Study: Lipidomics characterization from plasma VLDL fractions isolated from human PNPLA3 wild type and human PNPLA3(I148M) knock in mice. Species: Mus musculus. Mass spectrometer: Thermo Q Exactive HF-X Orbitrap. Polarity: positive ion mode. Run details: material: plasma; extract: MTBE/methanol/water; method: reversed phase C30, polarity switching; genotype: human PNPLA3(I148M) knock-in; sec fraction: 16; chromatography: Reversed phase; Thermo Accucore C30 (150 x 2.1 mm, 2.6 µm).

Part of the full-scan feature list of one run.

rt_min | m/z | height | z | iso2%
14.98 | 211.144 | 1.1e5 | - | -
14.99 | 506.513 | 1.4e5 | - | -
14.99 | 268.102 | 1.2e5 | - | -
15.01 | 281.160 | 9.7e4 | - | -
15.01 | 325.235 | 9.7e4 | - | -
15.02 | 246.120 | 1.2e5 | - | -
15.02 | 241.070 | 1.1e5 | - | -
15.02 | 476.307 | 1.1e5 | - | -
15.02 | 667.663 | 1.1e5 | - | -
15.02 | 668.618 | 9.4e4 | - | -
15.04 | 720.613 | 1.5e5 | - | -
15.04 | 238.166 | 9.6e4 | - | -
15.05 | 532.530 | 1.6e5 | - | -
15.05 | 228.146 | 1.4e5 | - | -
15.05 | 240.190 | 1.3e5 | - | -
15.05 | 595.524 | 1.2e5 | - | -
15.05 | 494.476 | 1.1e5 | - | -
15.07 | 665.600 | 1.3e5 | - | -
15.08 | 373.183 | 1.1e5 | - | -
15.08 | 210.098 | 1.0e5 | - | -
15.08 | 208.133 | 1.0e5 | - | -
15.08 | 381.341 | 1.0e5 | - | -
15.10 | 240.145 | 1.7e5 | - | -
15.10 | 235.191 | 1.1e5 | - | -
15.11 | 226.012 | 1.4e5 | - | -
15.14 | 474.489 | 1.1e5 | - | -
15.14 | 413.324 | 1.1e5 | - | -
15.14 | 212.176 | 1.1e5 | - | -
15.15 | 278.160 | 1.2e5 | - | -
15.17 | 277.069 | 1.7e5 | - | -
15.17 | 405.126 | 1.5e5 | - | -
15.17 | 263.149 | 1.2e5 | - | -
15.17 | 546.286 | 1.1e5 | - | -
15.17 | 212.139 | 1.0e5 | - | -
15.17 | 337.161 | 9.4e4 | - | -
15.18 | 327.202 | 9.7e4 | - | -
15.18 | 419.315 | 9.4e4 | - | -
15.20 | 220.935 | 1.3e5 | - | -
15.20 | 353.230 | 1.2e5 | - | -
15.20 | 340.332 | 1.2e5 | - | -
15.20 | 335.219 | 1.2e5 | - | -
15.20 | 266.138 | 1.1e5 | - | -
15.20 | 249.146 | 1.0e5 | - | -
15.21 | 356.909 | 1.5e5 | - | -
15.21 | 1021.832 | 1.0e5 | - | -
15.24 | 309.167 | 1.0e5 | - | -
15.24 | 343.246 | 9.9e4 | - | -
15.24 | 270.156 | 9.8e4 | - | -
15.27 | 551.241 | 1.1e5 | - | -
15.29 | 277.202 | 1.1e5 | - | -
15.30 | 268.102 | 1.0e5 | - | -
15.30 | 204.124 | 1.0e5 | - | -
15.32 | 378.321 | 1.3e5 | - | -
15.32 | 265.177 | 9.8e4 | - | -
15.33 | 637.625 | 1.4e5 | - | -
15.33 | 294.228 | 1.1e5 | - | -
15.33 | 286.237 | 9.7e4 | - | -
15.33 | 353.193 | 9.6e4 | - | -
15.33 | 365.193 | 9.5e4 | - | -
15.38 | 414.270 | 1.1e5 | - | -
15.38 | 235.118 | 1.0e5 | - | -
15.39 | 513.420 | 1.7e5 | - | -
15.39 | 321.264 | 1.2e5 | - | -
15.39 | 337.198 | 1.0e5 | - | -
15.39 | 223.070 | 1.0e5 | - | -
15.41 | 341.157 | 1.0e5 | - | -
15.41 | 227.212 | 9.7e4 | - | -
15.42 | 256.191 | 1.3e5 | - | -
15.42 | 335.255 | 1.0e5 | - | -
15.42 | 744.674 | 9.8e4 | - | -
15.44 | 338.217 | 1.2e5 | - | -
15.44 | 233.154 | 1.2e5 | - | -
15.44 | 296.171 | 1.0e5 | - | -
15.44 | 309.167 | 9.9e4 | - | -
15.44 | 282.118 | 9.8e4 | - | -
15.45 | 241.096 | 1.2e5 | - | -
15.45 | 215.175 | 1.1e5 | - | -
15.45 | 239.080 | 1.1e5 | - | -
15.45 | 249.156 | 1.0e5 | - | -
15.45 | 668.618 | 1.0e5 | - | -
15.45 | 339.052 | 1.0e5 | - | -
15.45 | 207.149 | 1.0e5 | - | -
15.45 | 281.234 | 9.7e4 | - | -
15.47 | 776.573 | 1.1e5 | - | -
15.48 | 372.280 | 1.3e5 | - | -
15.48 | 746.662 | 1.0e5 | - | -
15.50 | 585.477 | 1.3e5 | - | -
15.50 | 494.476 | 1.0e5 | - | -
15.51 | 800.618 | 1.7e5 | - | -
15.51 | 313.996 | 1.2e5 | - | -
15.54 | 665.600 | 1.1e5 | - | -
15.54 | 605.599 | 1.1e5 | - | -
15.56 | 381.340 | 1.3e5 | - | -
15.57 | 291.254 | 1.4e5 | - | -
15.59 | 610.541 | 1.3e5 | - | -
15.59 | 224.818 | 1.1e5 | - | -
15.59 | 629.504 | 1.0e5 | - | -
15.59 | 353.193 | 9.8e4 | - | -
15.60 | 256.087 | 1.4e5 | - | -
15.60 | 521.455 | 1.3e5 | - | -
15.60 | 428.389 | 1.2e5 | - | -
15.60 | 266.148 | 1.1e5 | - | -
15.60 | 337.138 | 1.0e5 | - | -
15.62 | 636.557 | 4.7e5 | 1 | -
15.62 | 341.230 | 1.1e5 | - | -
15.62 | 645.498 | 1.0e5 | - | -
15.63 | 641.512 | 1.7e5 | - | -
15.63 | 257.172 | 1.7e5 | - | -
15.63 | 248.187 | 1.0e5 | - | -
15.63 | 212.176 | 9.9e4 | - | -
15.63 | 271.188 | 9.7e4 | - | -
15.64 | 249.146 | 1.1e5 | - | -
15.64 | 217.120 | 1.0e5 | - | -
15.66 | 1033.889 | 1.6e5 | - | -
15.66 | 209.165 | 1.4e5 | - | -
15.66 | 203.150 | 1.4e5 | - | -
15.66 | 546.285 | 1.2e5 | - | -
15.66 | 204.124 | 9.5e4 | - | -
15.67 | 392.288 | 1.2e5 | - | -
15.67 | 364.306 | 1.1e5 | - | -
15.69 | 1011.907 | 2.6e5 | 1 | 48
15.70 | 1034.893 | 1.4e5 | - | -
15.70 | 668.618 | 1.3e5 | - | -
15.70 | 987.894 | 1.0e5 | - | -
15.70 | 226.012 | 9.4e4 | - | -
15.72 | 341.157 | 9.9e4 | - | -
15.73 | 251.125 | 1.2e5 | - | -
15.73 | 287.183 | 1.1e5 | - | -
15.73 | 340.332 | 1.1e5 | - | -
15.75 | 637.625 | 1.1e5 | - | -
15.76 | 313.996 | 1.2e5 | - | -
15.78 | 246.243 | 1.0e5 | - | -
15.79 | 210.179 | 1.8e5 | - | -
15.79 | 762.602 | 1.2e5 | - | -
15.79 | 343.246 | 1.0e5 | - | -
15.79 | 770.691 | 9.7e4 | - | -
15.79 | 337.161 | 9.6e4 | - | -
15.81 | 211.144 | 1.1e5 | - | -
15.81 | 210.085 | 1.1e5 | - | -
15.82 | 1072.943 | 9.9e4 | - | -
15.84 | 641.599 | 3.5e5 | 1 | -
15.84 | 643.610 | 1.6e5 | - | -
15.85 | 621.630 | 2.3e5 | 1 | -
15.85 | 466.375 | 9.8e4 | - | -
15.87 | 730.662 | 1.1e5 | - | -
15.87 | 258.156 | 1.0e5 | - | -
15.87 | 645.498 | 9.7e4 | - | -
15.88 | 302.305 | 1.0e5 | - | -
15.89 | 311.145 | 1.1e5 | - | -
15.89 | 335.255 | 9.5e4 | - | -
15.91 | 632.583 | 1.3e5 | - | -
15.91 | 294.228 | 9.6e4 | - | -
15.91 | 201.123 | 9.5e4 | - | -
15.92 | 811.669 | 2.4e5 | 1 | -
15.92 | 740.579 | 1.3e5 | - | -
15.92 | 228.117 | 1.2e5 | - | -
15.92 | 987.894 | 1.2e5 | - | -
15.92 | 770.691 | 1.1e5 | - | -
15.92 | 1008.866 | 1.1e5 | - | -
15.92 | 263.186 | 1.1e5 | - | -
15.92 | 667.663 | 1.0e5 | - | -
15.92 | 329.157 | 9.5e4 | - | -
15.94 | 281.234 | 1.2e5 | - | -
15.94 | 279.157 | 1.2e5 | - | -
15.94 | 503.493 | 1.0e5 | - | -
15.94 | 243.019 | 1.0e5 | - | -
15.94 | 341.112 | 1.0e5 | - | -
15.95 | 299.258 | 2.4e5 | - | -
15.95 | 759.674 | 1.1e5 | - | -
15.95 | 546.546 | 1.1e5 | - | -
15.95 | 273.156 | 1.1e5 | - | -
15.95 | 337.198 | 9.8e4 | - | -
15.97 | 570.547 | 2.5e5 | - | -
15.97 | 346.333 | 2.3e5 | - | -
15.97 | 747.523 | 1.6e5 | - | -
15.97 | 414.270 | 1.4e5 | - | -
15.97 | 546.286 | 1.3e5 | - | -
15.97 | 264.181 | 1.1e5 | - | -
15.97 | 217.120 | 1.1e5 | - | -
15.98 | 748.521 | 1.3e5 | - | -
15.98 | 786.686 | 1.3e5 | - | -
15.98 | 223.070 | 1.1e5 | - | -
15.98 | 390.298 | 1.1e5 | - | -
15.98 | 406.293 | 1.1e5 | - | -
15.98 | 227.212 | 1.0e5 | - | -
16.00 | 746.662 | 1.3e5 | - | -
16.00 | 488.504 | 1.2e5 | - | -
16.00 | 726.610 | 1.1e5 | - | -
16.00 | 353.230 | 1.0e5 | - | -
16.01 | 550.539 | 1.3e5 | - | -
16.01 | 561.572 | 1.2e5 | - | -
16.01 | 551.241 | 1.2e5 | - | -
16.01 | 437.193 | 1.2e5 | - | -
16.01 | 263.149 | 1.1e5 | - | -
16.01 | 407.335 | 1.0e5 | - | -
16.03 | 275.277 | 9.8e4 | - | -
16.04 | 211.144 | 1.1e5 | - | -
16.04 | 747.567 | 1.0e5 | - | -
16.04 | 227.139 | 9.5e4 | - | -
16.06 | 578.660 | 1.3e5 | - | -
16.06 | 356.909 | 1.2e5 | - | -
16.06 | 292.014 | 1.0e5 | - | -
16.06 | 249.146 | 1.0e5 | - | -
16.07 | 258.156 | 1.3e5 | - | -
16.10 | 233.154 | 1.2e5 | - | -
16.10 | 381.341 | 1.1e5 | - | -
16.11 | 267.193 | 1.3e5 | - | -
16.11 | 266.148 | 1.2e5 | - | -
16.11 | 277.202 | 1.1e5 | - | -
16.11 | 270.156 | 1.1e5 | - | -
16.13 | 207.149 | 1.1e5 | - | -
16.13 | 378.321 | 1.1e5 | - | -
16.13 | 275.147 | 9.5e4 | - | -
16.14 | 287.183 | 9.8e4 | - | -
16.14 | 261.196 | 9.8e4 | - | -
16.14 | 293.197 | 9.7e4 | - | -
16.14 | 510.403 | 9.6e4 | - | -
16.16 | 413.324 | 1.2e5 | - | -
16.17 | 585.477 | 1.3e5 | - | -
16.17 | 319.224 | 1.0e5 | - | -
16.19 | 240.153 | 1.3e5 | - | -
16.19 | 859.252 | 1.2e5 | - | -
16.20 | 476.307 | 1.2e5 | - | -
16.20 | 409.372 | 9.6e4 | - | -
16.22 | 282.118 | 1.2e5 | - | -
16.23 | 587.549 | 4.7e5 | - | -
16.23 | 629.504 | 1.1e5 | - | -
16.23 | 392.288 | 1.1e5 | - | -
16.23 | 534.544 | 1.0e5 | - | -
16.23 | 225.196 | 9.9e4 | - | -
16.25 | 228.117 | 1.2e5 | - | -
16.25 | 267.144 | 1.1e5 | - | -
16.25 | 311.144 | 1.0e5 | - | -
16.26 | 331.209 | 1.3e5 | - | -
16.26 | 679.636 | 1.2e5 | - | -
16.26 | 432.238 | 9.4e4 | - | -
16.26 | 278.160 | 9.4e4 | - | -
16.28 | 535.502 | 1.8e5 | - | -
16.28 | 557.446 | 1.4e5 | - | -
16.28 | 277.202 | 1.4e5 | - | -
16.28 | 263.187 | 1.3e5 | - | -
16.28 | 246.120 | 1.1e5 | - | -
16.28 | 321.240 | 1.1e5 | - | -
16.29 | 204.124 | 1.0e5 | - | -
16.31 | 494.477 | 1.1e5 | - | -
16.32 | 546.286 | 1.2e5 | - | -
16.32 | 370.332 | 9.8e4 | - | -
16.34 | 452.358 | 1.4e5 | - | -
16.34 | 337.160 | 9.8e4 | - | -
16.35 | 487.361 | 1.2e5 | - | -
16.36 | 224.819 | 1.2e5 | - | -
16.36 | 256.191 | 1.2e5 | - | -
16.36 | 360.324 | 1.1e5 | - | -
16.36 | 302.234 | 9.9e4 | - | -
16.38 | 353.230 | 1.1e5 | - | -
16.39 | 457.277 | 2.4e5 | - | -
16.41 | 717.564 | 4.5e5 | 1 | -
16.41 | 338.217 | 1.3e5 | - | -
16.41 | 249.146 | 1.1e5 | - | -
16.42 | 668.618 | 1.3e5 | - | -
16.42 | 373.183 | 1.2e5 | - | -
16.42 | 356.909 | 1.0e5 | - | -
16.42 | 381.150 | 1.0e5 | - | -
16.44 | 744.673 | 1.4e5 | - | -
16.44 | 239.080 | 1.2e5 | - | -
16.45 | 272.970 | 1.3e5 | - | -
16.45 | 364.306 | 1.2e5 | - | -
16.45 | 689.644 | 1.1e5 | - | -
16.45 | 307.188 | 1.1e5 | - | -
16.45 | 210.099 | 1.0e5 | - | -
16.47 | 506.472 | 3.6e5 | - | -
16.47 | 593.512 | 1.3e5 | - | -
16.47 | 740.579 | 1.2e5 | - | -
16.47 | 261.242 | 1.1e5 | - | -
16.48 | 369.351 | 2.6e5 | - | -
16.48 | 293.209 | 1.4e5 | - | -
16.48 | 503.494 | 1.3e5 | - | -
16.48 | 281.160 | 1.2e5 | - | -
16.48 | 287.183 | 1.1e5 | - | -
16.48 | 233.154 | 1.0e5 | - | -
16.48 | 311.145 | 1.0e5 | - | -
16.50 | 588.557 | 3.1e5 | 1 | -
16.50 | 606.510 | 2.7e5 | - | -
16.50 | 246.243 | 1.1e5 | - | -
16.51 | 297.203 | 2.0e5 | - | -
16.53 | 413.324 | 9.9e4 | - | -
16.54 | 249.156 | 1.2e5 | - | -
16.56 | 278.160 | 1.2e5 | - | -
16.56 | 270.156 | 1.0e5 | - | -
16.56 | 476.307 | 9.6e4 | - | -
16.57 | 245.172 | 1.8e5 | - | -
16.57 | 263.187 | 1.3e5 | - | -
16.57 | 211.169 | 9.9e4 | - | -
16.57 | 329.157 | 9.6e4 | - | -
16.58 | 505.510 | 4.3e5 | - | -
16.58 | 218.108 | 1.2e5 | - | -
16.58 | 201.123 | 1.2e5 | - | -
16.58 | 207.149 | 1.2e5 | - | -
16.58 | 407.335 | 1.1e5 | - | -
16.58 | 265.177 | 1.0e5 | - | -
16.58 | 246.243 | 9.9e4 | - | -
16.58 | 285.192 | 9.8e4 | - | -
16.60 | 648.572 | 3.1e5 | 1 | -
16.60 | 534.545 | 1.2e5 | - | -
16.60 | 736.640 | 1.1e5 | - | -
16.60 | 726.463 | 1.1e5 | - | -
16.60 | 335.978 | 9.4e4 | - | -
16.61 | 268.102 | 1.5e5 | - | -
16.61 | 429.319 | 1.4e5 | - | -
16.61 | 211.144 | 1.3e5 | - | -
16.61 | 585.477 | 9.7e4 | - | -
16.61 | 204.124 | 9.6e4 | - | -
16.63 | 335.219 | 1.3e5 | - | -
16.63 | 373.183 | 1.0e5 | - | -
16.64 | 610.520 | 1.6e5 | - | -
16.64 | 381.340 | 1.1e5 | - | -
16.66 | 215.176 | 1.1e5 | - | -
16.66 | 299.219 | 1.0e5 | - | -
16.66 | 263.149 | 9.6e4 | - | -
16.67 | 267.193 | 1.4e5 | - | -
16.67 | 476.307 | 1.1e5 | - | -
16.69 | 321.264 | 1.2e5 | - | -
16.69 | 337.198 | 1.2e5 | - | -
16.69 | 261.196 | 1.0e5 | - | -
16.69 | 243.019 | 9.9e4 | - | -
16.69 | 327.301 | 9.8e4 | - | -
16.70 | 251.125 | 1.1e5 | - | -
16.72 | 638.573 | 2.2e5 | - | -
16.72 | 241.070 | 1.5e5 | - | -
16.75 | 343.246 | 1.2e5 | - | -
16.75 | 770.691 | 1.2e5 | - | -
16.76 | 790.652 | 2.9e5 | 1 | -
16.76 | 795.611 | 2.7e5 | 1 | -
16.76 | 271.176 | 1.2e5 | - | -
16.78 | 219.086 | 1.6e5 | - | -
16.78 | 266.148 | 1.3e5 | - | -
16.78 | 601.472 | 1.2e5 | - | -
16.78 | 225.196 | 1.1e5 | - | -
16.79 | 769.596 | 4.6e5 | 1 | -
16.79 | 665.599 | 1.7e5 | - | -
16.79 | 453.398 | 1.6e5 | - | -
16.79 | 309.203 | 1.6e5 | - | -
16.79 | 496.385 | 1.5e5 | - | -
16.79 | 218.108 | 1.2e5 | - | -
16.79 | 353.230 | 1.1e5 | - | -
16.81 | 247.104 | 1.2e5 | - | -
16.81 | 321.204 | 1.1e5 | - | -
16.82 | 309.167 | 1.2e5 | - | -
16.82 | 249.146 | 1.2e5 | - | -
16.82 | 679.635 | 1.2e5 | - | -
16.82 | 223.070 | 1.1e5 | - | -
16.82 | 281.234 | 1.0e5 | - | -
16.82 | 283.070 | 9.9e4 | - | -
16.82 | 302.234 | 9.7e4 | - | -
16.83 | 213.171 | 1.6e5 | - | -
16.83 | 409.255 | 1.2e5 | - | -
16.85 | 381.150 | 1.6e5 | - | -
16.85 | 220.935 | 1.2e5 | - | -
16.85 | 327.202 | 1.2e5 | - | -
16.85 | 354.285 | 1.2e5 | - | -
16.85 | 633.630 | 1.0e5 | - | -
16.86 | 270.156 | 1.3e5 | - | -
16.86 | 293.197 | 1.2e5 | - | -
16.86 | 510.403 | 1.2e5 | - | -
16.86 | 392.288 | 1.1e5 | - | -
16.86 | 261.242 | 1.0e5 | - | -
16.86 | 269.210 | 1.0e5 | - | -
16.88 | 214.050 | 2.0e5 | - | -
16.88 | 341.157 | 1.4e5 | - | -
16.88 | 243.019 | 1.1e5 | - | -
16.88 | 337.160 | 1.0e5 | - | -
16.89 | 365.193 | 1.3e5 | - | -
16.92 | 207.149 | 1.2e5 | - | -
16.92 | 432.238 | 1.1e5 | - | -
16.92 | 311.145 | 1.0e5 | - | -
16.92 | 360.324 | 1.0e5 | - | -
16.94 | 248.187 | 1.1e5 | - | -
16.94 | 585.477 | 1.1e5 | - | -
16.94 | 522.508 | 1.1e5 | - | -
16.95 | 263.149 | 9.5e4 | - | -
16.97 | 723.516 | 1.0e5 | - | -
16.98 | 506.513 | 1.7e5 | - | -
16.98 | 476.307 | 1.1e5 | - | -
17.00 | 275.147 | 1.2e5 | - | -
17.00 | 258.156 | 1.1e5 | - | -
17.01 | 216.146 | 1.4e5 | - | -
17.01 | 267.144 | 1.1e5 | - | -
17.01 | 204.124 | 1.1e5 | - | -
17.01 | 390.298 | 1.1e5 | - | -
17.03 | 295.224 | 1.5e5 | - | -
17.03 | 413.324 | 1.3e5 | - | -
17.03 | 744.673 | 1.3e5 | - | -
17.03 | 564.536 | 1.2e5 | - | -
17.03 | 201.123 | 1.1e5 | - | -
17.03 | 365.193 | 1.1e5 | - | -
17.03 | 1072.943 | 1.1e5 | - | -
17.03 | 409.198 | 1.0e5 | - | -
17.04 | 726.611 | 1.4e5 | - | -
17.04 | 228.146 | 1.3e5 | - | -
17.04 | 748.521 | 1.3e5 | - | -
